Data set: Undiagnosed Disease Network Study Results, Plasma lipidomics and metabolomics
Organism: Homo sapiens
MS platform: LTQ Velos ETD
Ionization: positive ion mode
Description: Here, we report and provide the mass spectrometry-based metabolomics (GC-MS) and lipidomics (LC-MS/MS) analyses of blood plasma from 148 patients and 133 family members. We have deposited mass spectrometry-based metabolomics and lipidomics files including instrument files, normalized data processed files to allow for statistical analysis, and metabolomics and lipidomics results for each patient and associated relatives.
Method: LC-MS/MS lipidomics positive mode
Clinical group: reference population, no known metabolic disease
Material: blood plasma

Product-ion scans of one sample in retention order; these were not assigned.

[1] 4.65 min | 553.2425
309.1521;38
323.2079;25
327.2837;23
351.2959;22
367.2966;31
423.2476;43
453.2970;22
463.4775;23
465.3667;41
493.4225;29
495.2066;999
534.4470;35
535.3345;143
536.3098;23

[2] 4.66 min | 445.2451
95.0857;339
123.0409;728
123.0809;521
123.1160;358
133.0864;344
183.0625;335
197.0796;432
255.1180;533
313.1636;526
359.0278;355
362.2238;289
385.2968;288
409.3092;541
427.3190;999

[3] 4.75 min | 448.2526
97.0948;120
99.0477;153
113.1535;128
115.0443;146
123.0836;126
157.0751;175
169.1023;300
318.2209;428
385.2119;119
403.2989;127
413.2417;322
429.3894;339
430.3461;560
431.2224;999

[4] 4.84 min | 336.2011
97.0649;69
99.1106;99
115.1221;141
131.1047;84
164.1674;75
179.0794;68
248.2434;174
276.1979;100
290.3040;74
291.2158;71
300.2847;130
301.2507;132
318.2590;999
319.2575;427

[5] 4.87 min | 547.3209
289.2358;71
387.2134;77
417.3272;288
449.2496;80
459.3233;170
487.3446;223
489.3958;156
503.0839;82
511.5990;99
512.3271;242
528.6619;374
529.4307;999
530.4281;556
538.6371;371

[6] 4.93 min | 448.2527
99.0251;193
113.1280;154
115.0211;201
123.0867;213
141.0783;145
169.0641;323
318.1778;466
391.2468;183
392.2134;174
403.2268;157
413.2483;384
429.3584;411
430.3392;589
431.2030;999

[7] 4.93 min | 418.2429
91.1065;429
97.0643;574
99.0431;479
107.0848;487
123.0800;999
135.1171;480
137.1339;456
186.1496;415
209.0693;400
373.2998;428
383.2755;401
401.2394;458
401.3072;652
413.9401;490

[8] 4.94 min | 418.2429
123.1334;65
275.1883;77
331.2713;98
342.2584;53
359.3005;114
361.1575;142
363.2777;59
373.4431;73
375.4020;55
377.1429;55
383.2491;163
384.1353;79
401.2449;999
402.2914;315

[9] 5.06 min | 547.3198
123.0269;79
361.4027;81
417.2426;237
459.3219;161
470.7886;62
487.3170;233
489.2924;150
503.3220;95
511.4250;110
512.4261;189
528.5165;193
529.4396;999
530.3898;427
538.1671;92

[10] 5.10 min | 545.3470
283.1967;147
394.2507;248
415.2640;244
450.3449;346
468.2650;265
485.2131;314
487.4136;283
489.2847;175
501.3880;139
509.4359;212
510.4000;259
526.4055;128
527.4318;999
528.3705;527

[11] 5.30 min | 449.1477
319.2143;53
335.3298;48
349.3356;57
361.3740;72
389.2996;82
391.3039;79
393.1396;999
403.4447;101
405.3875;45
413.4565;114
430.4848;121
431.3589;741
432.2839;152
440.8650;100

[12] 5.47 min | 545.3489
415.3312;189
418.8970;104
445.0963;106
457.4004;100
485.2397;342
487.1000;228
499.4595;95
509.3339;143
510.3508;199
526.7344;307
527.4169;999
528.2900;538
535.7921;292
536.4707;374

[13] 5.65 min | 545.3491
272.2766;951
273.2505;999
274.3315;160
355.2350;31
415.2135;43
444.6598;83
445.3365;30
457.4415;42
458.9638;32
485.2839;48
499.3564;36
510.3354;73
527.3026;262
528.3463;184

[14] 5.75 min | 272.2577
87.1135;115
100.0529;633
254.2739;999
255.1270;798

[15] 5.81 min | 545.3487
185.1937;99
283.1702;103
415.3170;158
457.2607;128
469.3884;101
485.3505;229
487.3348;201
499.4111;117
509.4094;172
510.4174;171
526.5668;223
527.4612;999
528.4154;376
536.5411;207

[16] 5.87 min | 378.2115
99.1388;661
101.1258;357
113.0770;397
114.9982;669
123.0679;383
141.0877;487
142.0879;202
155.1760;212
157.1437;415
248.2276;678
318.2114;202
343.2523;354
360.2906;999
361.2834;980

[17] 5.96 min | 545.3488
97.0641;157
104.1069;410
105.1105;163
114.9074;135
171.8952;116
184.0734;999
185.0760;477
186.0762;314
248.8838;136
283.3426;119
284.2367;129
427.8058;134
452.3097;126

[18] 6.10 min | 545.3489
225.1378;153
357.0562;148
377.2183;143
411.3819;133
415.4128;187
430.7328;140
431.3917;144
457.1962;177
469.3217;190
491.4622;149
526.4268;462
527.4457;999
528.3852;362
529.1396;175

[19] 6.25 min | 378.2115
97.1355;291
99.0820;607
101.0661;255
111.0393;207
113.0396;314
115.1111;507
123.0344;327
141.1190;294
157.1559;369
248.1123;403
290.3200;165
359.2686;212
360.3123;999
361.2017;677

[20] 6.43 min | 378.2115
97.1065;297
99.1176;418
101.1024;267
113.1530;280
115.1211;481
123.1573;330
142.1353;165
157.1924;292
248.1414;424
318.1786;160
319.3064;178
359.3892;333
360.4144;999
361.3694;503

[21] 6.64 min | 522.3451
184.0794;800
185.0632;342
186.0696;218
502.4011;51
503.4216;283
504.3707;999

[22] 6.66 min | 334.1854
97.0692;246
99.1001;184
101.0626;167
113.0901;205
115.0843;259
149.0662;189
157.1520;183
169.1189;282
171.0810;368
215.1352;238
298.2956;162
299.2176;202
316.2779;731
317.1474;999

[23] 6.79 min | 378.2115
99.0502;407
101.0825;235
111.1365;192
115.1568;248
123.1543;207
141.1599;228
157.0546;390
195.2125;110
248.1582;301
289.1617;95
343.3487;141
359.3523;361
360.3723;999
361.1850;629

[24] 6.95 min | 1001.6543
104.1067;614
184.0731;999
258.1099;31
464.3128;100
482.3233;576
502.3287;106
520.3392;600

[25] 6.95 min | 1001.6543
464.3809;124
482.3806;743
496.4185;48
502.3815;117
520.4061;999
534.4883;72
585.4854;323
623.5112;383

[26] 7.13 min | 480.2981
338.3671;218
339.3372;223
419.2979;31
460.4493;62
461.3969;563
462.3614;999

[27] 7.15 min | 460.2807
154.9860;157
263.2822;818
306.3071;228
397.3520;82
403.3304;90
404.3344;96
409.3532;89
415.2826;89
416.3959;102
417.2685;999
425.2675;192
441.3930;313
442.4643;568
443.3091;856

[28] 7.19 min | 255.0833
125.0519;57
137.0246;58
139.1276;47
167.1192;142
177.1306;63
181.0703;77
191.2308;67
195.0887;486
209.1595;262
213.0915;161
219.0980;186
227.1980;72
236.2808;107
237.1419;999

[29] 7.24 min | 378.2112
99.0392;472
101.0454;249
111.1184;261
113.1241;262
115.0207;349
123.0811;299
141.0142;141
157.1430;279
248.2180;328
317.7173;142
343.2889;222
359.4420;280
360.3322;999
361.2629;638

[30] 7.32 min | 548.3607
184.0803;287
185.0759;84
528.6169;29
529.4307;999
530.3820;516

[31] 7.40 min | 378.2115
97.1296;354
99.0464;377
101.1335;244
113.1464;278
115.1115;518
123.1341;192
141.1177;220
157.0645;418
248.2724;406
318.3557;208
343.1995;165
359.3424;354
360.2842;999
361.2381;612

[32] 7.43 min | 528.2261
96.0803;999
184.0731;339
469.2701;31
528.2271;152

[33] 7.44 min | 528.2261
184.0999;633
241.2289;109
322.2029;63
377.1729;66
378.2621;285
387.3657;122
433.2591;43
448.3194;117
469.3539;119
472.2235;322
493.3714;42
509.4519;80
510.4655;999
511.4027;178

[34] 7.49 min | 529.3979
184.0617;999
185.0661;181
511.4435;468
512.4052;774
513.1840;29

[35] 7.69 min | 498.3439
104.1150;81
105.1421;29
184.0843;329
185.0991;104
186.0630;40
478.5192;36
479.4453;999
480.3939;680

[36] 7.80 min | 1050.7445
104.1067;589
124.9997;24
184.0731;999
185.0767;29
258.1099;35
504.3443;93
511.3882;98
522.3552;489
523.3578;86
529.3984;489
530.4018;78

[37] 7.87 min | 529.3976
104.1067;397
105.1099;80
184.0730;999
185.0766;218
347.3344;22
512.3917;99

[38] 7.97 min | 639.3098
337.0241;26
338.0269;26
393.0856;57
394.0887;83
395.0907;69
470.1200;24
471.1238;24
525.1818;29
526.1831;173
527.1855;297
581.2419;27
582.2451;300
583.2480;999
639.3104;148

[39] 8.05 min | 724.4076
379.2497;295
421.2669;338
535.3968;264
574.4315;335
594.3317;671
635.6198;254
637.6952;342
663.3132;256
664.4044;407
666.5911;276
688.7305;252
690.6265;495
706.5216;999
707.5027;669

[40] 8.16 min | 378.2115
97.0945;135
99.0357;150
101.0921;76
111.1518;105
113.1120;64
115.0778;125
123.0452;62
157.1375;97
195.1810;115
318.2240;54
319.2139;999
359.4386;108
360.3050;244
361.1489;229

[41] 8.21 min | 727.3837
123.0417;29
184.0734;20
369.1820;126
557.2032;59
613.2685;428
614.2699;39
669.3306;999
670.3374;117
727.3836;265

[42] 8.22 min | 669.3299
181.0261;218
189.0312;37
227.0470;37
245.0938;87
283.1096;128
313.1201;329
369.1824;999
370.1861;96
501.1439;41
557.2069;513
558.2092;64
613.2695;773
614.2732;116
669.3317;300

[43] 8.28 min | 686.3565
184.0816;21
386.2251;48
401.2755;28
431.1133;27
598.4057;25
626.4356;23
627.4664;21
651.3420;53
667.7590;30
668.7082;156
669.4056;999

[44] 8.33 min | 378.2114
97.1241;78
99.0490;129
111.0838;78
113.1509;79
115.0257;82
141.0968;72
157.0830;116
195.2450;45
248.1579;82
318.2872;71
319.2334;999
320.2497;79
360.2648;178
361.2149;200

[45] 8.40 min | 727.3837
295.2850;35
395.3156;40
423.3475;38
481.4590;34
597.4901;97
613.4446;31
629.5718;53
639.4134;60
651.5731;34
667.4511;78
669.4671;999
691.5369;36
708.8226;66
709.6849;154

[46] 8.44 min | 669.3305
311.3105;21
369.1862;79
425.3449;22
539.3663;30
557.2109;57
581.4317;27
609.2588;33
611.4551;44
613.3511;999
651.5292;65
652.5627;22

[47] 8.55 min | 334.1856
97.0261;358
99.1361;198
101.1182;221
111.1338;171
113.1218;294
115.1443;214
149.1407;216
157.1355;272
167.0427;194
169.0581;315
171.2028;275
299.2213;196
316.0870;661
317.2362;999

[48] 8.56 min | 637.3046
337.0231;67
393.0858;165
449.1466;10
469.1177;22
525.1799;162
581.2418;477
637.3046;999

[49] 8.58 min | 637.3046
393.1607;27
507.2440;22
525.1805;34
577.2950;24
581.2426;999
619.4370;35

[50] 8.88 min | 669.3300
181.0260;179
189.0311;31
227.0469;31
245.0937;74
283.1095;117
313.1199;308
339.1720;32
353.1877;27
369.1823;999
383.1985;37
501.1439;43
557.2066;553
613.2693;928
669.3312;432

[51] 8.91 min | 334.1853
97.0446;425
99.0723;319
111.0688;149
115.1086;253
123.0627;130
149.1171;247
157.1252;257
169.1188;392
171.1321;383
204.0889;157
215.1755;189
299.1722;173
316.2715;683
317.2184;999

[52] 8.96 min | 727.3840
237.1310;331
295.1524;352
381.3726;308
411.2328;290
483.2874;297
539.4259;384
597.4157;999
639.4526;363
651.4479;355
653.4673;494
667.3709;800
669.3740;558
708.6902;396
709.5421;999

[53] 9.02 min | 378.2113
97.1190;425
98.9743;694
113.1120;348
115.0906;529
123.1197;264
141.1210;407
142.1102;155
157.1199;361
231.1752;173
248.1949;268
290.2086;165
318.1869;243
360.2844;727
361.1625;999

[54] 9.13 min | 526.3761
185.2003;124
186.1894;28
507.5256;999
508.2787;440

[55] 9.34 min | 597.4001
203.1660;21
219.1897;999
524.3807;44
578.6550;29
579.7037;116
580.4611;161

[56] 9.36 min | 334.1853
99.0815;197
101.1092;220
115.1399;206
149.1213;139
155.1453;170
157.1515;125
167.1384;146
169.0520;275
215.2605;185
274.2954;150
298.2369;153
299.2401;182
316.2614;556
317.2376;999

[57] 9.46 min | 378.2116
95.0667;161
97.1037;400
99.0570;478
101.1292;178
111.1445;181
141.1450;193
157.0358;501
159.1386;198
248.2287;282
318.3788;220
343.2348;190
359.3622;238
360.2712;999
361.2655;797

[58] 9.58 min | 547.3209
309.2787;75
417.2458;202
459.4030;193
473.4119;70
485.4483;69
487.3220;595
488.3798;170
489.3560;185
503.4234;84
511.5797;108
512.3614;102
528.5677;358
529.4730;999
530.3267;364

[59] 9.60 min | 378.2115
97.0740;272
101.1255;202
111.1169;148
113.0485;153
115.1185;284
123.1077;204
141.0277;177
157.0958;195
231.1557;119
248.1116;175
315.2414;98
343.1977;174
360.1094;999
361.1890;558

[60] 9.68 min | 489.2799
109.1005;327
113.0586;454
123.0418;803
123.0810;454
123.1164;354
133.0862;852
151.0208;317
335.1165;551
415.1383;424
419.3901;373
431.2091;621
445.3340;999
471.3043;352
471.4189;628

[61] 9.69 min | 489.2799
283.1367;64
377.3124;66
401.3051;155
415.2055;85
429.1994;220
431.3612;133
443.4516;103
445.3771;203
453.3768;140
454.2954;79
470.5468;190
471.4083;999
472.3200;388
480.7981;513

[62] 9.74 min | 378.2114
97.1362;271
99.1217;390
111.0214;240
113.1154;241
123.0630;304
141.1453;201
155.1333;181
157.1775;369
248.2490;291
318.2259;131
342.2233;162
343.2174;106
360.1604;999
361.2659;470

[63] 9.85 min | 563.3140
418.4140;100
420.4734;92
432.4442;140
433.3449;177
463.2627;85
475.3979;104
489.3508;102
503.2031;388
505.3166;163
526.5582;199
527.4680;232
544.5135;755
545.4587;999
546.3795;147

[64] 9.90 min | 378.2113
97.0443;360
99.0936;571
100.9958;233
113.1094;451
115.0773;498
123.1392;299
141.0624;252
157.0824;415
171.1223;180
248.1608;441
318.2710;380
359.2258;232
360.3118;828
361.1946;999

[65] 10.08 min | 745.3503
123.0416;90
133.0858;178
137.0575;76
181.0831;64
184.0731;302
195.0986;81
255.1199;49
295.1495;46
387.1479;97
575.1727;113
631.2345;693
632.2388;115
687.2958;999
688.2987;246

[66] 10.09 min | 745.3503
557.4088;23
615.4344;72
657.4980;25
671.4528;27
684.7297;21
685.5619;47
687.3369;999
688.0110;25
726.6474;27
727.5820;271
728.6204;100

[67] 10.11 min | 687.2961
198.9920;187
239.0466;25
331.0859;229
387.1482;654
519.1093;150
575.1716;776
631.2345;999
687.2964;238

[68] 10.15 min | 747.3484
459.2581;59
484.9490;62
547.3096;84
615.5622;64
617.4495;247
659.5668;85
673.3150;79
686.5441;67
687.4905;186
688.4423;296
689.3806;999
729.5037;884
730.5790;209
738.3823;130

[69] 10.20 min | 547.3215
417.2889;187
459.3203;106
471.3415;61
485.4351;51
486.6733;58
487.4113;202
488.4961;85
489.3517;166
503.4027;104
511.5234;130
512.2859;55
528.5709;333
529.4920;999
530.4952;413

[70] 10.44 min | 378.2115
99.0259;513
111.1411;222
113.0560;461
115.0858;460
123.1518;228
157.1089;406
165.1198;176
248.1399;429
318.1750;353
332.2507;152
343.2730;290
359.4165;174
360.3049;999
361.2633;781

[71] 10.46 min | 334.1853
99.0717;206
101.0424;327
109.0672;248
111.1198;216
115.0931;215
123.1058;236
167.1559;200
169.2175;218
171.1928;209
215.1686;224
299.1251;251
316.3442;685
317.2582;999
334.1893;910

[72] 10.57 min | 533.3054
403.2675;137
433.3906;53
445.1017;69
473.2526;180
475.3607;112
487.5287;69
489.4470;56
496.5834;57
497.4443;291
498.3793;70
514.7045;150
515.4478;999
516.3032;161
524.8124;178

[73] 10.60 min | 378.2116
97.0872;450
99.0777;513
101.0613;167
111.0880;173
113.1114;253
115.0531;374
123.0576;409
157.1378;411
248.0767;501
318.1292;350
343.2997;278
359.3320;232
360.2528;999
361.1854;987

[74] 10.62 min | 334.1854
99.0991;172
101.0780;237
111.0454;160
113.1432;124
115.1209;152
141.1523;112
157.1736;182
171.1334;253
215.0922;160
243.1874;85
274.2716;110
299.2785;224
316.1985;577
317.2148;999

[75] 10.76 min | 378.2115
99.0298;416
101.1196;196
111.1511;247
113.0842;281
123.1441;230
141.1060;198
157.0606;362
248.2513;295
318.1686;327
332.3447;180
342.3271;150
343.1815;328
360.1419;999
361.2038;840

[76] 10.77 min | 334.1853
97.0515;293
101.1100;206
109.0952;126
113.1513;218
123.1150;156
149.1279;189
157.1273;230
167.1058;201
169.1425;251
171.0628;267
215.1714;160
299.2388;274
316.2333;875
317.2267;999

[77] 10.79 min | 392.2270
113.1334;275
115.0898;146
149.0888;438
150.1259;303
157.0779;241
167.1028;204
262.2394;141
279.2133;308
280.1301;311
332.3702;161
357.2046;276
373.3507;201
374.3335;776
375.2126;999

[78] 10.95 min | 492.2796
123.1641;104
362.2302;283
404.3827;71
431.3858;89
432.4672;229
434.3099;110
439.3644;82
447.3437;71
456.8186;137
457.4492;134
473.4052;386
474.4217;999
475.3962;512
483.7050;97

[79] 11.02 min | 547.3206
417.2849;231
443.3028;44
459.4010;115
471.4373;55
473.2252;49
487.2653;186
489.2885;113
503.4298;57
511.4506;132
512.2112;45
528.4958;325
529.4543;999
530.4019;338
538.4504;77

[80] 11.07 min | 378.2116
97.0634;425
99.0482;548
111.1362;162
113.1374;353
115.1352;370
137.1428;131
141.1840;291
157.1055;394
248.2706;260
318.3805;206
343.2648;220
359.4256;204
360.4362;999
361.2433;693

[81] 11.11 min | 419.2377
195.2078;81
293.2931;78
331.3235;162
357.3680;84
361.2759;140
363.3008;142
373.2754;115
375.3531;84
376.4391;134
378.3853;106
383.3087;108
400.3662;145
401.3386;999
402.2494;259

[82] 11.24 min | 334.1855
97.1288;325
99.0092;174
101.0273;143
113.0775;144
115.0948;165
149.1685;175
157.1099;164
167.0713;191
169.1569;218
171.0727;237
215.2108;140
299.1011;191
316.2527;450
317.2145;999

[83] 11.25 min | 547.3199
417.2674;143
447.4046;43
459.3110;92
471.3629;56
473.2616;44
487.1214;195
489.4225;111
503.3865;81
511.4754;102
512.2960;68
528.5426;276
529.4944;999
530.3963;280
538.4313;37

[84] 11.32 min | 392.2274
97.0642;77
98.8849;36
99.1092;35
113.8919;37
115.0743;42
149.0230;999
150.0264;437
167.0337;101
204.9282;34
225.0536;35
308.1287;32
371.2562;38

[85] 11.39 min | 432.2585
123.1431;71
303.3184;77
319.1806;81
321.0609;112
322.9893;87
333.2514;71
345.2422;70
373.2542;186
375.2836;118
387.3963;92
389.2946;90
397.3100;158
415.3799;999
416.2570;690

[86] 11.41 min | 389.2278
149.0833;68
167.0922;86
279.1837;114
296.3156;81
315.2520;66
329.2328;175
331.1854;123
343.3011;98
345.2667;77
347.3511;70
353.1587;99
354.2088;90
371.1927;999
372.1901;637

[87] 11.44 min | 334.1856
97.0819;228
99.0989;285
101.0715;256
109.0827;190
113.0586;212
123.1481;142
149.0599;149
157.1353;159
169.0201;291
171.1583;239
215.2258;203
299.1871;160
316.1504;620
317.1631;999

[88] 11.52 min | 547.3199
417.3421;104
433.3924;45
447.2951;47
459.4166;78
487.3157;156
489.3694;145
501.4072;63
502.4244;46
503.3937;52
511.4701;85
512.3260;67
528.6135;238
529.4800;999
530.3610;242

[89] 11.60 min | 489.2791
123.0801;42
133.0854;64
137.0563;34
197.0790;41
204.9803;211
222.9911;178
246.9916;59
265.0012;82
291.1257;38
317.1054;788
335.1159;999
353.1266;112
377.1260;111
471.4221;101

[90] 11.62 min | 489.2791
317.1879;575
335.1296;169
377.1503;711
401.3104;136
415.3433;76
429.3414;106
431.3098;127
443.4715;81
445.2718;80
453.4348;112
454.3402;98
471.2861;999
472.4012;350
480.7780;295

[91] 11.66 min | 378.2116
97.0825;526
99.0952;929
101.1148;436
113.1066;572
115.0421;695
123.1649;761
141.1222;520
157.2058;559
248.1477;460
311.1748;249
318.1025;241
343.2813;574
359.4359;762
361.3159;999
